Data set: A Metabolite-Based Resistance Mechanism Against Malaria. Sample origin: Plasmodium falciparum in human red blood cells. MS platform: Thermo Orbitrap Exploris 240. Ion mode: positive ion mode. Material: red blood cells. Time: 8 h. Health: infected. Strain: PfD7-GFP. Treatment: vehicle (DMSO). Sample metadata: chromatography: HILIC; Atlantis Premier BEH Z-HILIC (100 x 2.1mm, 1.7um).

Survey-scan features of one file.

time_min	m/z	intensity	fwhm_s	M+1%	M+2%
6.81	203.1385	4.9e5	5	-	-
6.81	198.0522	3.9e5	5	-	-
6.82	148.0965	1.4e5	11	-	-
6.82	160.0994	1.4e5	4	-	-
6.82	72.0815	7.9e4	4	-	-
6.82	734.2571	7.7e4	11	26	-
6.82	144.9565	6.7e4	63	-	-
6.84	202.0528	4.6e5	11	11	7
6.84	276.1548	1.5e5	17	-	-
6.84	130.0827	1.5e5	6	-	-
6.85	101.0594	2.7e5	4	-	-
6.87	182.0783	4.7e5	8	-	-
6.87	100.0754	1.9e5	5	-	-
6.87	733.2540	1.5e5	12	-	-
6.87	417.1549	1.2e5	7	-	-
6.87	405.1548	1.0e5	6	-	-
6.87	546.2337	8.6e4	7	-	-
6.88	122.0994	1.6e5	9	-	-
6.88	588.2108	9.6e4	14	31	-
6.88	220.0109	9.6e4	12	-	-
6.90	84.0805	6.4e5	12	6	-
6.90	203.2226	4.1e5	16	-	-
6.90	174.0498	3.5e5	9	-	-
6.90	410.2254	3.5e5	7	17	-
6.90	64.0156	1.9e5	17	-	-
6.90	745.2539	1.8e5	12	55	-
6.90	339.1050	1.1e5	7	-	-
6.90	119.0830	1.1e5	9	-	-
6.90	433.1607	9.3e4	8	-	-
6.90	467.1426	7.6e4	9	-	-
6.90	281.1466	7.5e4	7	-	-
6.90	337.0662	6.9e4	7	-	-
6.91	494.8107	2.7e5	7	-	-
6.91	118.0838	2.0e5	7	-	-
6.91	334.0815	1.1e5	7	-	-
6.91	470.8106	1.1e5	7	-	-
6.91	263.0083	1.1e5	7	-	-
6.91	346.0815	1.0e5	6	-	-
6.91	558.2334	1.0e5	6	-	-
6.91	261.0374	7.9e4	10	-	-
6.93	190.0237	1.6e5	9	-	-
6.93	121.0870	1.5e5	3	-	-
6.93	230.1131	1.4e5	10	15	-
6.93	130.0900	1.2e5	10	-	-
6.93	152.0678	1.2e5	8	-	-
6.93	160.0918	8.5e4	7	-	-
6.93	190.9790	7.4e4	62	-	-
6.94	200.0504	8.4e4	10	-	-
6.96	185.9830	3.2e5	33	-	-
6.96	218.1495	2.5e5	9	-	-
6.96	219.1448	7.5e4	10	-	-
6.98	88.0754	3.8e5	35	-	-
6.98	244.1109	2.7e5	13	15	-
6.98	221.0917	1.6e5	12	-	-
6.98	185.1281	1.3e5	7	-	-
6.98	375.3210	7.1e4	8	-	-
6.99	194.1383	4.7e5	9	9	-
6.99	162.1121	4.6e5	9	-	-
6.99	225.1205	1.7e5	6	-	-
6.99	241.0945	9.0e4	6	-	-
6.99	362.2279	8.3e4	6	-	-
7.01	194.1172	3.4e5	9	-	-
7.02	64.0156	1.5e5	4	-	-
7.02	106.0860	1.1e5	14	-	-
7.07	175.1437	4.2e5	9	12	-
7.07	241.1461	1.2e5	33	-	-
7.07	294.1542	1.0e5	20	20	-
7.08	585.3174	1.6e5	19	28	-
7.08	146.0809	1.1e5	11	-	-
7.08	470.8106	1.0e5	6	-	-
7.10	120.0837	4.2e5	10	-	-
7.10	494.8107	1.9e5	4	-	-
7.10	79.0210	1.9e5	7	-	-
7.10	200.1277	1.8e5	15	11	-
7.10	237.0866	1.3e5	12	-	-
7.10	260.9926	1.1e5	9	-	-
7.10	514.1710	7.9e4	5	-	-
7.10	403.1138	7.0e4	7	-	-
7.10	208.0634	6.8e4	7	-	-
7.11	117.0673	2.6e5	9	-	-
7.11	158.0921	2.3e5	7	-	-
7.11	213.1230	8.0e4	13	-	-
7.11	519.1877	6.9e4	4	-	-
7.13	160.0341	2.6e5	9	-	-
7.13	114.0660	2.6e5	31	-	-
7.13	186.9434	1.4e5	8	-	-
7.13	176.0080	1.3e5	8	-	-
7.13	283.1317	1.0e5	11	-	-
7.13	138.0522	9.3e4	6	-	-
7.13	425.0959	8.6e4	7	-	-
7.13	287.0530	8.1e4	9	-	-
7.13	123.0914	7.1e4	8	-	-
7.15	170.9695	2.5e5	6	-	-
7.15	731.2385	2.1e5	10	50	11
7.15	64.0156	2.1e5	13	-	-
7.15	601.3178	1.2e5	6	33	-
7.16	278.1163	9.8e4	13	-	-
7.18	261.1303	7.3e4	30	-	-
7.19	203.2226	6.3e5	9	13	-
7.19	189.1230	2.0e5	6	-	-
